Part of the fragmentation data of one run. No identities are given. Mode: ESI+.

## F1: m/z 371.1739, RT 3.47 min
91.0190 5
105.0381 6
107.0520 10
131.0581 5
157.0768 8
169.0765 7
177.0683 5
189.0307 5
190.0361 9
199.1270 5
327.1443 64
328.1498 7
339.1432 10
341.1587 5
355.1776 14
369.1588 9
369.1985 11
371.1734 100

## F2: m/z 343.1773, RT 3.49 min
95.0138 7
107.0543 8
119.0555 11
121.0711 9
131.0556 8
142.0517 7
143.0580 12
145.0739 12
157.0731 11
163.0484 8
171.0913 7
177.0690 10
185.1095 7
195.0946 8
213.1046 6
285.2022 9
341.1947 8
343.1786 100

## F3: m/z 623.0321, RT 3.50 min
289.9302 4
331.9426 9
351.9504 6
393.9627 15
413.9692 9
415.9652 10
455.9823 13
457.9797 5
475.9889 17
477.9851 28
540.0035 73
541.0048 7
558.0153 22
623.0314 100

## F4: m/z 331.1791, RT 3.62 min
93.0360 60
105.0375 77
119.0553 63
121.0712 69
131.0564 62
133.0726 64
135.0520 82
143.0587 69
145.0743 100
147.0536 73
149.0691 84
159.0907 80
161.0714 84
171.0940 73
173.0724 85
177.0672 67
183.0933 65
187.0891 65

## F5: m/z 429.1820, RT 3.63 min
105.0375 11
109.0349 9
188.0231 11
202.0364 7
227.0851 6
233.0679 7
323.1136 28
324.1145 7
355.1761 9
369.1558 16
383.1368 100
384.1417 23
385.1508 6
385.1872 7
397.1537 60
398.1601 21
427.2043 17
429.1819 33

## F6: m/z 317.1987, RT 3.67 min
105.0377 92
107.0533 86
119.0551 96
131.0572 64
133.0728 98
135.0516 59
143.0580 65
145.0740 81
147.0538 52
147.0893 60
157.0768 67
159.0916 63
161.0712 61
163.0512 100
171.0927 63
173.1091 49
175.0887 52
177.0669 69

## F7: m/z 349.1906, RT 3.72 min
93.0363 53
105.0380 100
107.0536 51
117.0393 49
119.0556 69
131.0566 71
133.0733 82
143.0586 66
145.0745 79
147.0542 54
157.0755 61
159.0548 62
159.0918 57
169.0775 65
171.0922 69
173.0718 69
183.0937 75
209.1123 60

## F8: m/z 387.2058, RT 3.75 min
124.9920 34
285.1680 100
286.1713 14
387.2062 85

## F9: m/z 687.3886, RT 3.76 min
325.1297 7
341.1972 5
343.2141 4
353.1628 8
355.1783 100
356.1813 22
357.1916 11
371.1736 11
387.2063 6
685.3715 4

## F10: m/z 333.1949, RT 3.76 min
105.0378 70
119.0551 70
131.0570 67
133.0729 71
143.0582 61
157.0756 89
163.0505 85
169.0771 61
171.0926 86
173.0723 70
175.0522 73
177.0682 98
189.0689 62
209.1123 74
213.1077 85
227.1247 100
255.1222 76
313.1674 71

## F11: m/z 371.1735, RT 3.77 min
188.0224 10
311.1493 8
325.1294 100
326.1324 14
339.1459 24
340.1485 4

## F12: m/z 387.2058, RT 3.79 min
105.0370 21
107.0538 31
124.9921 26
149.1065 27
157.0753 28
163.0502 39
166.1352 63
173.0707 20
177.0690 31
188.0223 32
189.0701 21
208.1502 100
240.0162 21
285.1676 71
325.1301 32
330.1944 24
358.1925 57
387.2054 86

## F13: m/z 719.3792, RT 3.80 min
188.0223 5
227.0858 3
311.1494 10
325.1295 59
326.1329 12
339.1459 10
353.1626 12
354.1668 3
371.1737 100
372.1770 24
373.1851 6

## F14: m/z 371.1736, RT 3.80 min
188.0225 11
227.0865 3
311.1495 8
325.1293 100
326.1325 15
339.1455 22
340.1496 4
353.1629 4
371.1734 5

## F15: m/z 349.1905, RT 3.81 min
105.0377 79
107.0535 71
109.0332 61
119.0548 84
131.0566 78
133.0726 73
135.0521 55
143.0585 63
145.0741 88
147.0536 61
149.0697 54
157.0757 68
161.0709 74
163.0500 74
173.0713 55
175.0519 52
177.0680 100
189.0689 86

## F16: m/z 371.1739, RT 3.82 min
177.0680 5
188.0221 10
203.1225 4
227.0859 3
311.1496 8
325.1292 100
326.1325 14
327.1366 3
339.1448 21
340.1492 4
353.1620 17
371.1742 19

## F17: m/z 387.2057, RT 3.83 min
124.9915 30
285.1680 100
286.1718 19
387.2061 96

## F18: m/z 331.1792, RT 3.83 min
105.0381 71
119.0555 75
133.0726 95
135.0517 58
145.0743 85
157.0755 100
169.0773 63
171.0941 66
175.0526 57
175.0884 83
177.0687 95
183.0941 62
185.1103 60
187.0889 65
199.0911 56
209.1122 77
213.1077 73
227.1247 94

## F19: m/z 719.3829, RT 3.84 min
188.0219 4
285.1682 9
311.1500 7
325.1302 38
326.1327 7
353.1626 21
354.1676 5
355.1784 69
356.1808 12
357.1595 7
357.1930 23
369.1588 5
371.1739 100
372.1772 26
373.1875 12
373.2240 9
387.2057 50
388.2094 12

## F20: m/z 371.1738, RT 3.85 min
188.0222 8
227.0850 3
311.1496 11
325.1293 100
326.1325 17
339.1461 19
353.1625 6
371.1734 4

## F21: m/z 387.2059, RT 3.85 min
119.0560 2
124.9911 19
149.1061 2
159.0920 3
163.0512 4
166.1357 6
177.0674 3
188.0223 4
208.1495 16
227.0845 2
285.1683 61
286.1711 6
330.1966 6
341.1647 3
355.1762 3
358.1925 5
385.1920 4
387.2056 100

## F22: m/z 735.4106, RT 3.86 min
188.0218 5
285.1685 9
311.1495 12
325.1296 54
326.1332 10
339.1458 6
353.1621 25
354.1669 8
371.1736 100
372.1768 24
373.1837 5
385.1902 5
387.1514 14
387.2058 68
388.1536 4
388.2101 16
389.1547 4
389.1854 6

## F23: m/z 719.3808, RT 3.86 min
188.0224 4
311.1494 10
325.1296 50
326.1329 10
339.1458 5
353.1625 24
354.1674 7
371.1740 100
372.1773 26
373.1815 4

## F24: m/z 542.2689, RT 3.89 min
133.0729 17
163.0506 15
177.0676 59
325.1306 15
342.1548 28
343.1515 13
350.1550 32
350.6578 13
353.1182 15
359.1557 15
369.1283 49
371.1437 14
387.1396 90
388.1434 16
389.1548 25
405.1511 100
406.1538 26
423.1615 23

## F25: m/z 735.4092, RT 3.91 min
311.1487 9
325.1302 48
326.1327 10
353.1610 22
355.1764 13
357.1577 7
357.1917 10
358.1978 8
359.2072 7
371.1738 100
372.1787 19
373.1885 19
373.2224 8
385.1872 14
387.1691 18
387.2060 53
388.2103 15
389.1826 17

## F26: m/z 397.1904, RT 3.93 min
107.0534 5
121.0702 6
131.0582 6
133.0720 6
143.0580 6
145.0746 9
155.0596 5
159.0573 5
159.0909 7
171.0920 6
185.1109 6
199.0888 6
337.1661 100
338.1709 17
339.1808 11
355.1765 65
356.1837 12
397.1916 45

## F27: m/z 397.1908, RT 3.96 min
91.0200 13
93.0351 17
105.0372 18
119.0557 17
133.0726 16
135.0520 19
145.0739 14
147.0892 23
149.0694 16
157.0753 25
173.0718 16
325.1298 13
337.1656 100
339.1853 12
355.1776 65
356.1818 29
357.1954 13
397.1906 42

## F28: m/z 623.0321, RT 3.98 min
289.9294 5
290.9138 4
331.9435 9
351.9489 6
393.9630 18
413.9692 12
415.9658 12
455.9826 14
457.9799 5
475.9887 16
477.9844 33
478.9825 4
540.0037 84
541.0072 10
558.0140 28
623.0322 100

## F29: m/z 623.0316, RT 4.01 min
289.9291 4
331.9417 7
351.9486 4
353.9453 4
393.9617 15
413.9700 10
415.9655 10
455.9825 13
457.9769 5
475.9896 14
477.9850 31
478.9832 4
540.0038 75
541.0057 7
558.0149 24
623.0319 100

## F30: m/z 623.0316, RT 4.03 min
269.9221 4
287.9338 4
289.9284 6
331.9421 11
333.9405 4
351.9507 7
353.9461 5
393.9621 20
413.9702 12
415.9660 11
455.9829 16
457.9770 6
475.9883 19
477.9847 32
540.0034 86
541.0067 10
558.0145 28
623.0312 100

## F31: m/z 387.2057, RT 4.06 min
93.0362 2
107.0529 2
124.9920 20
145.0732 3
169.0803 2
285.1682 51
286.1721 8
341.1657 3
355.1791 3
359.1824 3
371.2079 2
385.1903 5
385.2306 2
387.2057 100

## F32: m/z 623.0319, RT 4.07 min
289.9310 6
331.9436 9
351.9495 7
393.9629 15
395.9590 4
413.9693 9
415.9648 11
455.9812 15
457.9804 6
475.9888 17
477.9853 28
540.0033 78
541.0062 8
558.0158 23
623.0320 100

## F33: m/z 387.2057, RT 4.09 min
124.9916 18
285.1685 60
286.1718 6
387.2061 100

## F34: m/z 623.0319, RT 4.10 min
289.9286 5
331.9420 9
351.9493 6
353.9465 4
393.9621 17
413.9705 10
415.9659 12
455.9820 15
457.9775 4
475.9889 16
477.9851 29
540.0037 80
541.0062 10
558.0146 25
623.0318 100

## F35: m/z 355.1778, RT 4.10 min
105.0385 3
107.0540 5
109.0698 3
117.0404 4
119.0556 7
133.0708 6
134.0086 4
142.0491 3
145.0730 3
147.0550 3
185.1108 3
189.0838 4
199.0930 4
202.0754 4
297.1310 9
311.1485 3
353.1638 5
355.1776 100

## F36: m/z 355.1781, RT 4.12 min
105.0390 5
107.0541 4
119.0573 3
131.0594 3
133.0732 4
134.0041 9
145.0744 3
163.0467 3
187.0484 3
189.0816 3
202.0759 5
241.1026 10
270.1080 3
271.1074 3
283.2612 5
297.1310 7
353.1641 7
355.1777 100

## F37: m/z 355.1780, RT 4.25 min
119.0552 7
130.9741 8
133.0717 12
134.0052 12
147.0111 8
148.9868 10
156.0111 18
159.0550 8
173.0325 19
187.0509 16
213.0673 15
241.1004 16
256.0934 8
309.1313 10
323.1494 9
339.1850 9
353.1615 14
355.1782 100

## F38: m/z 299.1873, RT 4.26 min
105.0375 77
107.0540 69
119.0546 93
121.0708 55
131.0570 80
133.0732 67
143.0589 62
145.0748 72
147.0901 56
149.0703 49
157.0762 72
159.0909 100
169.0764 49
173.1083 50
175.0879 75
177.0677 67
183.0951 63
197.1128 53

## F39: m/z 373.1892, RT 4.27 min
105.0367 38
117.0382 25
119.0549 30
131.0566 47
133.0718 24
135.0521 26
143.0584 25
145.0743 27
155.0606 25
163.0507 24
171.0938 48
175.0540 24
195.0950 33
209.1125 26
353.1990 60
355.1798 24
371.2102 53
373.1883 100

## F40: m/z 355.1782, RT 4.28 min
105.0393 8
119.0586 7
131.0559 5
133.0738 11
139.0509 6
145.0716 7
147.0067 6
155.0590 7
159.0549 6
169.0769 6
177.0684 5
189.0735 7
256.0898 5
307.1096 5
315.1682 5
323.1525 5
353.1624 79
355.1774 100

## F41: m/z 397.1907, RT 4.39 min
105.0378 2
121.0719 2
133.0720 3
143.0599 2
145.0733 4
159.0923 3
177.0674 2
185.1106 2
189.0648 2
189.1082 2
245.0984 2
337.1670 15
338.1700 2
339.1836 4
355.1764 3
371.1447 2
395.1767 3
397.1900 100

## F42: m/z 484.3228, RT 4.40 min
86.0619 3
93.0354 3
95.0513 3
104.0746 81
105.0780 6
107.0537 3
121.0702 4
131.0568 3
132.0738 29
135.0891 7
145.0748 4
147.0897 3
149.1062 8
159.0951 4
189.1434 3
215.1588 10
233.1723 7
484.3228 100

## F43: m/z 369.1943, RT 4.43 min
107.0536 10
133.0729 12
135.0516 10
145.0726 25
151.0848 13
157.0762 16
161.0704 10
163.0505 12
186.0429 74
197.1128 10
199.0518 100
213.0701 33
283.1176 42
306.2313 13
325.1289 14
339.1847 25
353.1608 22
369.1949 89

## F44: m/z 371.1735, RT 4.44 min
163.0495 25
171.0172 11
173.0723 12
185.0359 10
186.0430 100
187.0483 12
199.0520 99
200.0556 11
213.0690 59
231.0791 12
283.1162 71
299.1492 13
313.1657 10
339.1501 16
353.1618 9
355.1786 10
369.1929 18
371.1764 18

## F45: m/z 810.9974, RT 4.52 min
147.0904 7
255.1945 8
281.1760 8
299.1876 10
314.1779 16
314.6800 7
327.1681 8
336.1740 100
336.6758 45
337.1773 13
345.1795 24
345.6813 10
355.1487 11
373.1599 22
391.1717 28
494.2827 38
494.7841 27
495.2859 11

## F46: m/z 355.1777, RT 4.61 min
105.0377 34
107.0542 23
119.0537 42
131.0574 22
145.0737 29
147.0899 26
157.0753 20
159.0906 22
161.0719 18
163.0511 18
173.1087 32
197.1086 22
311.1578 18
316.2128 19
329.1661 33
337.1330 19
353.1633 79
355.1751 100

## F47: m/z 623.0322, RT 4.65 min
289.9286 5
290.9152 4
331.9420 9
333.9392 3
351.9510 7
353.9450 4
373.9543 4
393.9635 20
413.9689 13
415.9655 10
455.9812 18
457.9794 6
475.9891 21
477.9854 32
540.0040 83
541.0055 9
558.0151 27
623.0313 100

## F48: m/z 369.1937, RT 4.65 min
93.0362 5
109.0329 3
119.0560 4
121.0360 3
121.0735 4
135.0550 3
135.0903 3
145.0726 6
147.0916 3
149.0711 3
199.0914 3
239.0761 3
283.1144 3
339.1768 3
341.1631 4
351.1844 3
367.1794 5
369.1939 100

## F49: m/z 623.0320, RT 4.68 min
289.9300 5
331.9427 9
351.9497 7
393.9634 14
413.9712 11
415.9666 9
455.9823 13
457.9785 5
475.9903 16
477.9853 29
540.0042 80
541.0076 9
558.0151 27
623.0322 100

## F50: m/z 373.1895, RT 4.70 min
105.0376 8
107.0534 5
119.0550 8
121.0711 6
131.0563 7
133.0733 7
135.0522 7
145.0741 13
149.0699 6
157.0744 5
159.0913 5
171.0927 6
173.0723 8
175.0875 6
177.0664 6
297.1721 8
371.2097 71
373.1886 100

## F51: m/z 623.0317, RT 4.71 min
289.9299 4
331.9417 8
351.9504 5
393.9635 14
413.9698 9
415.9645 11
455.9824 13
457.9776 5
475.9900 15
477.9843 28
540.0038 76
541.0062 9
558.0162 25
623.0320 100

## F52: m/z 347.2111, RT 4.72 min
105.0376 100
109.0330 53
119.0550 79
131.0566 90
133.0723 72
145.0732 66
147.0535 86
157.0766 50
159.0555 54
163.0509 94
171.0927 95
173.1093 55
175.0522 84
177.0672 64
183.0933 49
187.0893 50
199.0899 51
201.1067 66

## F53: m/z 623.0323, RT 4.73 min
289.9291 4
290.9140 4
331.9422 10
351.9501 7
373.9570 4
393.9629 16
413.9702 11
415.9655 11
455.9819 17
457.9770 4
475.9889 17
477.9844 33
478.9821 4
540.0035 84
541.0050 9
558.0145 27
623.0319 100

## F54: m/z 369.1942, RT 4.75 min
119.0548 1
133.0722 1
143.0551 1
145.0728 1
161.0722 1
177.0687 1
337.1693 1
341.1615 1
355.1495 1
367.1788 1
369.1944 100

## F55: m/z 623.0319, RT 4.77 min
289.9311 6
331.9428 9
351.9492 5
353.9465 4
373.9554 4
393.9631 16
413.9703 12
415.9649 10
455.9824 15
457.9782 5
475.9887 16
477.9846 32
540.0037 75
541.0067 9
558.0148 28
623.0313 100

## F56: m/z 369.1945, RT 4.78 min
91.0206 1
105.0372 1
107.0538 1
119.0532 1
133.0705 1
135.0517 1
137.0708 1
143.0591 1
147.0547 1
147.0897 1
165.0677 1
173.0765 1
196.1091 1
337.1658 1
339.1471 1
339.1778 1
341.1662 2
369.1944 100

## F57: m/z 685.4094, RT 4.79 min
339.1819 4
341.1971 6
369.1943 100
370.1979 24
371.2078 12
373.1913 5

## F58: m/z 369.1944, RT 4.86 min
93.0361 1
105.0369 1
107.0523 1
119.0559 1
133.0727 1
147.0909 1
173.1086 1
175.0880 1
201.0309 1
215.0568 1
273.0707 1
327.2130 1
337.1669 3
339.1814 1
359.1783 1
369.1945 100

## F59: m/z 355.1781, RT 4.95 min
91.0198 2
107.0544 3
121.0711 3
125.0673 2
131.0558 3
145.0768 3
155.0584 2
157.0755 3
159.0560 4
163.0880 3
171.0952 2
173.0312 3
175.0883 2
189.0840 3
211.0882 2
339.1772 3
353.1630 5
355.1787 100

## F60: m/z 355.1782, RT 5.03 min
107.0534 7
119.0531 4
121.0714 3
123.0501 3
131.0570 6
133.0751 5
143.0579 6
155.0351 3
157.0768 7
169.0745 3
185.1084 3
197.1109 3
209.0666 3
209.1125 4
215.0149 3
255.1189 3
353.1604 4
355.1776 100

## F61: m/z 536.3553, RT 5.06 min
79.0178 3
86.0595 3
93.0344 2
95.0159 2
104.0744 75
105.0795 5
107.0539 3
119.0564 3
132.0735 22
281.1427 2
334.3021 9
337.1680 3
341.1738 3
359.1823 3
536.3571 100

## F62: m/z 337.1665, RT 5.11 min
91.0181 2
93.0357 2
95.0167 2
95.0516 4
105.0369 2
107.0539 3
109.0341 2
119.0526 2
121.0724 3
133.0727 5
135.0513 2
145.0765 3
159.0930 3
167.0479 2
183.0947 2
185.1110 3
199.1235 2
337.1665 100

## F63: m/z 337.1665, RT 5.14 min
81.0352 1
93.0357 1
105.0386 1
107.0518 1
109.0691 1
119.0540 1
121.0378 1
129.0420 1
133.0734 3
143.0579 1
145.0756 1
151.0873 1
157.0743 1
168.0333 1
175.0888 2
189.1077 1
213.1072 1
337.1661 100

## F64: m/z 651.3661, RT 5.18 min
147.0897 3
173.1080 3
302.2912 4
337.1675 100
338.1695 22
339.1823 59
340.1903 8
341.1965 30
342.2041 4
355.1749 6
515.2061 6
516.2086 3
543.2032 8
544.2118 3
595.2462 3
649.3757 5

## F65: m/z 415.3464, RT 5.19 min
70.0274 25
97.0434 3
113.0404 4
115.0559 100
116.0398 35
133.0690 8
141.0386 5
158.0561 5
361.3107 5
379.3237 7
380.3099 7
397.3336 7
398.3178 7
415.3465 4

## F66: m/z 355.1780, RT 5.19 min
81.0352 2
105.0378 2
134.0058 3
146.0044 2
147.0135 3
161.0726 2
175.0844 2
185.1094 2
195.0969 2
215.0854 2
241.1027 2
297.1683 2
298.1420 4
299.1437 2
307.2976 3
337.3093 4
339.1519 2
355.1779 100

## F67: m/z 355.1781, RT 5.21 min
81.0342 3
131.0147 2
131.0567 4
133.0747 4
145.0729 3
155.0592 2
157.0763 4
159.0925 4
174.0404 3
227.0904 3
270.1466 3
298.1401 4
307.2992 2
325.1716 2
337.3091 2
339.1830 3
353.1580 3
355.1776 100

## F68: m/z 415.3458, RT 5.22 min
70.0266 19
97.0435 5
107.0548 5
112.0444 4
113.0388 6
114.0239 5
115.0560 100
116.0403 37
133.0689 12
141.0390 7
158.0553 5
159.0528 4
361.3102 7
379.3223 12
380.3107 10
397.3360 6
398.3242 9
415.3453 8

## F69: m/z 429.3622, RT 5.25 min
84.0449 23
112.0431 4
116.0403 43
129.0735 100
130.0582 15
131.0586 6
147.0856 22
155.0545 8
158.0561 6
341.1625 4
369.1946 11
375.3274 5
380.3100 7
384.2090 4
393.3370 6
399.3185 4
411.3538 10
429.3607 43

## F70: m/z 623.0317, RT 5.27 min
289.9312 6
290.9148 4
291.9235 4
331.9419 12
351.9500 7
393.9629 18
395.9583 4
413.9681 11
415.9673 11
455.9842 16
457.9782 6
475.9887 18
477.9850 30
478.9814 5
540.0035 86
541.0065 9
558.0151 29
623.0319 100

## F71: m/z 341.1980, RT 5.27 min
91.0204 5
93.0359 6
107.0525 6
109.0322 5
119.0553 6
125.0684 6
133.0718 10
135.0513 10
147.0534 8
149.0719 6
149.1048 6
157.0751 5
161.1098 6
181.0784 5
181.9651 5
223.1315 6
339.1823 61
341.1969 100

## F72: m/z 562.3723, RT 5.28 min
104.0747 58
105.0781 4
132.0737 20
178.0841 7
562.3719 100

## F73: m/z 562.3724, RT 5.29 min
86.0613 3
104.0748 74
105.0781 5
132.0734 28
133.0769 3
178.0840 9
562.3715 100

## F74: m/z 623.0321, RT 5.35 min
289.9289 5
331.9420 9
351.9489 6
393.9624 18
413.9690 11
415.9657 12
455.9815 17
457.9804 6
475.9896 19
477.9845 33
478.9829 4
540.0033 86
541.0063 9
558.0151 30
623.0314 100

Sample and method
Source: Sarcophyton glaucum
Mass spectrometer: maXis
Study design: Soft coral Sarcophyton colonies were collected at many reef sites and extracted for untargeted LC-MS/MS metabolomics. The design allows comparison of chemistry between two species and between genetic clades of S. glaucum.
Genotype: clade D
Material: soft coral tissue, dried
Latitude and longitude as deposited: 7.70 N, 134.56 E
Method: C18 reverse phase, ESI positive, maXis
Extract: dichloromethane-methanol (1:1)
Dataset: Sarcophyton coral samples from Palau
